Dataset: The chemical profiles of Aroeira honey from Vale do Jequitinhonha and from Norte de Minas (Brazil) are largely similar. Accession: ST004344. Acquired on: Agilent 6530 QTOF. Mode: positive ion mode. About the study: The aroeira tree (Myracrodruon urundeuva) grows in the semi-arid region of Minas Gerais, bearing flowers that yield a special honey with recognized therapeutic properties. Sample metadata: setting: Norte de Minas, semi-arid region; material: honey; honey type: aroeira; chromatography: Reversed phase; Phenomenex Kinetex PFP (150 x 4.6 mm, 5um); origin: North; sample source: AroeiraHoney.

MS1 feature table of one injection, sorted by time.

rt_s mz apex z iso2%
179 166.959 1.0e3 - -
179 284.994 9.2e2 - -
180 150.078 2.0e3 - -
180 437.126 1.9e3 - -
180 361.110 1.2e3 - -
180 150.113 1.2e3 - -
180 218.104 1.1e3 - -
180 393.100 2.1e3 - -
180 144.980 1.7e3 - -
180 280.097 1.2e3 - -
180 622.257 1.2e3 - -
181 189.013 1.6e3 - -
181 149.055 1.4e3 - -
181 336.100 1.3e3 - -
181 130.049 1.1e3 - -
181 274.132 1.1e3 - -
181 333.117 2.0e3 - -
181 382.081 1.6e3 - -
181 481.079 1.0e3 - -
182 167.028 1.4e3 - -
182 383.080 1.3e3 - -
182 264.995 1.3e3 - -
182 287.077 1.1e3 - -
182 142.992 1.0e3 - -
182 302.086 9.8e2 - -
182 138.963 1.5e3 - -
183 141.004 1.3e3 - -
183 511.160 1.3e3 - -
183 100.957 1.1e3 - -
183 180.974 1.9e3 - -
183 112.081 1.7e3 - -
183 441.298 1.1e3 - -
183 114.968 1.1e3 - -
183 287.074 1.0e3 - -
183 134.894 1.0e3 - -
183 392.286 9.9e2 - -
183 276.080 9.5e2 - -
184 301.016 1.7e3 - -
184 276.999 1.3e3 - -
184 144.066 2.5e3 - -
184 113.023 9.6e2 - -
185 261.096 2.5e3 - -
185 377.106 2.2e3 - -
185 382.146 1.5e3 - -
185 203.093 1.5e3 - -
185 196.953 1.2e3 - -
185 383.078 1.2e3 - -
185 541.171 1.1e3 - -
186 174.991 1.3e3 - -
186 298.115 3.7e3 - -
186 246.134 1.2e3 - -
186 249.045 1.2e3 - -
186 142.946 1.1e3 - -
186 233.137 1.0e3 - -
186 156.103 9.5e2 - -
187 130.050 2.4e3 - -
187 289.093 2.2e3 - -
187 168.957 1.1e3 - -
187 172.062 1.7e3 - -
187 239.016 1.4e3 - -
187 258.132 1.4e3 - -
187 167.033 1.2e3 - -
187 342.150 1.1e3 - -
188 109.051 1.5e3 - -
188 178.073 1.4e3 - -
188 168.066 1.2e3 - -
188 160.112 9.8e2 - -
188 127.072 9.7e2 - -
188 182.966 1.1e3 - -
188 543.136 9.6e2 - -
188 125.071 9.4e2 - -
189 161.065 2.1e3 - -
189 155.019 1.7e3 - -
189 207.031 1.2e3 - -
189 361.111 1.1e3 - -
189 160.098 1.1e3 - -
189 182.962 1.0e3 - -
189 242.067 9.6e2 - -
189 310.139 9.3e2 - -
189 198.112 2.5e3 - -
189 196.950 1.7e3 - -
189 243.942 1.4e3 - -
189 223.065 1.2e3 - -
189 359.096 9.1e2 - -
189 409.133 9.1e2 - -
190 122.097 3.0e3 - -
190 109.944 1.8e3 - -
190 180.975 1.6e3 - -
190 303.123 1.3e3 - -
191 282.144 1.0e3 - -
191 335.094 1.4e3 - -
191 255.270 1.1e3 - -
191 259.040 9.8e2 - -
191 175.922 9.7e2 - -
192 185.044 1.1e3 - -
192 235.140 1.0e3 - -
192 312.236 1.0e3 - -
192 330.086 9.2e2 - -
192 445.795 1.5e3 - -
192 272.967 1.0e3 - -
192 125.928 9.3e2 - -
193 152.071 3.7e3 - -
193 140.986 1.9e3 - -
193 441.803 1.3e3 - -
193 353.303 1.3e3 - -
193 292.151 1.3e3 - -
193 166.959 1.2e3 - -
193 196.952 1.5e3 - -
193 162.074 1.4e3 - -
193 303.119 1.4e3 - -
193 249.046 1.2e3 - -
194 360.161 1.5e3 - -
194 254.995 1.4e3 - -
194 305.122 1.2e3 - -
194 394.169 1.1e3 - -
194 205.062 1.1e3 - -
194 301.016 1.1e3 - -
194 280.995 1.0e3 - -
194 303.151 1.1e3 - -
194 126.991 1.0e3 - -
195 244.942 1.7e3 - -
195 246.132 1.2e3 - -
195 272.067 9.2e2 - -
195 359.095 1.5e3 - -
195 371.315 9.1e2 - -
196 442.193 2.1e3 - -
196 140.960 1.8e3 - -
196 128.987 1.3e3 - -
196 102.945 9.2e2 - -
196 142.993 1.4e3 - -
196 217.126 1.2e3 - -
196 427.077 1.2e3 - -
196 441.297 1.1e3 - -
196 309.054 1.0e3 - -
197 189.011 1.2e3 - -
197 252.956 1.1e3 - -
197 132.102 1.0e3 - -
197 349.107 1.0e3 - -
197 241.944 2.1e3 - -
197 250.086 1.2e3 - -
197 361.106 1.2e3 - -
197 287.073 1.0e3 - -
197 143.020 1.0e3 - -
198 188.880 1.1e3 - -
198 113.000 1.0e3 - -
198 345.062 2.1e3 - -
198 297.240 1.8e3 - -
198 109.944 1.5e3 - -
198 114.066 1.3e3 - -
198 125.929 1.3e3 - -
198 207.032 1.3e3 - -
198 174.990 9.4e2 - -
199 261.095 3.1e3 - -
199 122.097 2.8e3 - -
199 109.101 1.1e3 - -
199 259.081 2.6e3 - -
199 142.087 1.7e3 - -
199 305.125 1.1e3 - -
200 184.099 1.3e3 - -
200 198.928 9.3e2 - -
200 464.376 2.3e3 1 -
200 230.104 1.3e3 - -
200 142.949 1.2e3 - -
201 140.959 1.6e3 - -
201 217.068 1.3e3 - -
201 286.091 1.1e3 - -
201 155.018 1.1e3 - -
201 130.993 1.0e3 - -
201 141.958 1.0e3 - -
201 160.113 9.3e2 - -
201 116.107 1.6e3 - -
202 424.181 3.0e3 - -
202 292.147 2.4e3 - -
202 256.154 1.7e3 - -
202 381.086 1.6e3 - -
202 186.113 1.3e3 - -
202 310.138 1.2e3 - -
202 133.929 1.1e3 - -
202 112.997 1.1e3 - -
202 146.118 1.0e3 - -
202 377.106 9.1e2 - -
202 182.083 3.5e3 - -
202 114.056 3.1e3 - -
202 360.164 3.0e3 - -
202 342.153 2.8e3 - -
202 380.192 2.7e3 - -
202 333.115 2.7e3 - -
202 509.144 2.4e3 - -
202 689.212 2.0e3 - -
202 162.075 1.5e3 - -
202 451.142 1.5e3 - -
202 436.191 1.4e3 - -
202 140.108 1.3e3 - -
202 160.133 1.3e3 - -
202 290.160 1.2e3 - -
202 510.115 1.2e3 - -
202 348.099 1.2e3 - -
202 136.077 1.1e3 - -
202 198.114 1.1e3 - -
202 349.113 1.1e3 - -
202 164.073 1.0e3 - -
202 374.182 9.5e2 - -
203 491.137 3.5e3 - -
203 192.066 3.0e3 - -
203 142.049 2.7e3 - -
203 158.118 2.5e3 - -
203 405.128 2.5e3 - -
203 465.122 2.3e3 - -
203 509.150 2.0e3 - -
203 358.151 1.8e3 - -
203 336.067 1.6e3 - -
203 210.077 1.5e3 - -
203 174.968 1.5e3 - -
203 382.142 1.4e3 - -
203 144.066 1.4e3 - -
203 367.112 1.4e3 - -
203 107.049 1.4e3 - -
203 150.112 1.1e3 - -
203 126.056 9.8e2 - -
203 123.049 9.2e2 - -
203 331.100 2.7e3 - -
203 231.084 2.5e3 - -
203 361.112 2.2e3 - -
203 330.055 2.2e3 - -
203 378.177 2.0e3 - -
203 154.051 1.8e3 - -
203 158.153 1.4e3 - -
203 332.970 9.3e2 - -
204 398.155 1.6e3 - -
204 152.072 1.6e3 - -
204 249.045 1.0e3 - -
204 270.970 1.5e3 - -
204 289.093 1.1e3 - -
204 445.798 1.1e3 - -
204 127.075 9.9e2 - -
205 114.063 1.8e3 - -
205 102.128 1.7e3 - -
205 130.991 1.6e3 - -
205 144.981 1.4e3 - -
205 167.033 1.3e3 - -
205 258.110 1.1e3 - -
205 318.128 1.2e3 - -
206 301.013 1.0e3 - -
206 212.927 1.0e3 - -
206 175.918 1.0e3 - -
206 201.005 9.7e2 - -
206 116.071 2.7e3 - -
206 100.957 1.1e3 - -
206 146.083 1.1e3 - -
206 106.972 9.8e2 - -
207 134.062 1.0e3 - -
207 353.304 1.0e3 - -
207 122.056 1.0e3 - -
207 122.948 9.5e2 - -
208 122.097 2.3e3 - -
208 393.298 2.1e3 - -
208 109.944 1.9e3 - -
208 297.239 1.6e3 - -
208 233.138 9.4e2 - -
208 127.073 9.2e2 - -
208 271.261 9.0e2 - -
209 219.048 1.4e3 - -
209 179.070 9.1e2 - -
209 391.285 2.3e3 - -
209 254.996 1.4e3 - -
210 158.996 1.5e3 - -
210 114.066 1.4e3 - -
210 104.009 1.6e3 - -
210 150.112 1.5e3 - -
210 174.989 1.1e3 - -
210 212.924 9.3e2 - -
210 419.316 9.2e2 - -
211 237.151 1.9e3 - -
211 137.964 1.2e3 - -
212 170.995 1.7e3 - -
212 180.977 1.1e3 - -
212 126.970 9.1e2 - -
212 175.921 1.6e3 - -
214 146.082 1.0e3 - -
214 125.927 1.1e3 - -
215 110.071 1.5e3 - -
215 219.018 9.2e2 - -
215 122.967 2.3e3 - -
215 234.149 1.8e3 - -
215 245.071 1.0e3 - -
215 146.097 9.1e2 - -
216 141.002 1.7e3 - -
216 126.948 1.5e3 - -
216 260.116 9.1e2 - -
216 381.097 9.8e2 - -
216 130.029 9.2e2 - -
216 254.997 9.2e2 - -
217 382.149 1.7e3 - -
218 244.941 1.7e3 - -
218 141.004 1.3e3 - -
218 243.940 1.1e3 - -
218 207.031 1.1e3 - -
219 145.049 1.2e3 - -
220 254.994 1.1e3 - -
220 141.959 1.0e3 - -
220 274.091 1.3e3 - -
220 366.108 1.1e3 - -
220 217.110 9.7e2 - -
221 238.071 2.1e3 - -
221 256.083 1.5e3 - -
221 111.044 1.0e3 - -
221 234.907 9.7e2 - -
221 130.050 3.3e3 - -
221 132.102 9.7e2 - -
222 168.952 1.1e3 - -
222 167.996 9.3e2 - -
222 137.046 3.2e3 - -
222 140.957 2.4e3 - -
222 141.002 1.9e3 - -
222 107.050 1.1e3 - -
223 303.069 2.9e3 - -
223 110.071 1.8e3 - -
223 161.060 1.5e3 - -
223 105.034 1.0e3 - -
224 329.172 1.4e3 - -
224 146.083 1.0e3 - -
224 180.975 9.9e2 - -
224 196.952 9.1e2 - -
224 122.053 1.0e3 - -
225 329.085 3.3e3 - -
225 158.997 1.2e3 - -
225 167.035 1.5e3 - -
226 233.136 1.3e3 - -
226 136.061 9.9e2 - -
226 234.909 9.1e2 - -
227 309.124 1.4e3 - -
227 316.995 2.0e3 - -
228 218.932 1.2e3 - -
228 223.065 1.0e3 - -
228 366.114 9.6e2 - -
228 244.944 1.8e3 - -
228 116.071 1.5e3 - -
229 116.932 1.8e3 - -
231 157.010 1.4e3 - -
231 142.948 1.1e3 - -
232 145.049 1.0e3 - -
232 193.929 1.3e3 - -
232 226.071 1.0e3 - -
233 316.998 1.6e3 - -
233 107.069 1.2e3 - -
233 234.908 1.0e3 - -
233 303.069 2.4e3 - -
233 126.967 1.1e3 - -
233 122.057 1.1e3 - -
233 152.070 1.0e3 - -
234 244.944 1.5e3 - -
234 207.032 9.6e2 - -
234 275.110 2.1e3 1 -
234 114.068 1.6e3 - -
234 309.127 9.5e2 - -
236 112.956 1.6e3 - -
236 219.141 1.2e3 - -
236 353.304 9.2e2 - -
236 113.034 2.0e3 - -
237 174.991 1.1e3 - -
237 102.946 1.4e3 - -
237 134.943 1.0e3 - -
238 193.931 1.6e3 - -
238 234.910 1.0e3 - -
238 311.138 9.6e2 - -
239 152.982 1.2e3 - -
239 279.156 1.2e3 - -
240 137.046 3.4e3 - -
240 114.065 1.5e3 - -
240 122.054 1.3e3 - -
240 170.995 1.3e3 - -
240 140.985 9.2e2 - -
240 218.930 9.0e2 - -
241 109.944 1.4e3 - -
241 110.957 1.2e3 - -
241 243.942 9.9e2 - -
242 124.965 1.2e3 - -
242 120.954 2.6e3 - -
244 157.008 1.1e3 - -
244 329.175 1.0e3 - -
244 234.906 9.8e2 - -
244 196.953 9.8e2 - -
244 113.037 9.1e2 - -
244 168.953 9.8e2 - -
245 180.975 9.1e2 - -
246 120.908 1.0e3 - -
246 216.941 1.0e3 - -
246 188.881 9.4e2 - -
247 116.931 1.0e3 - -
247 407.117 9.7e2 - -
247 207.030 1.1e3 - -
247 198.931 9.9e2 - -
247 122.946 9.2e2 - -
249 113.034 2.1e3 - -
250 100.957 1.4e3 - -
250 126.970 1.1e3 - -
250 132.102 9.9e2 - -
250 111.044 9.9e2 - -
250 137.062 9.4e2 - -
251 218.931 1.0e3 - -
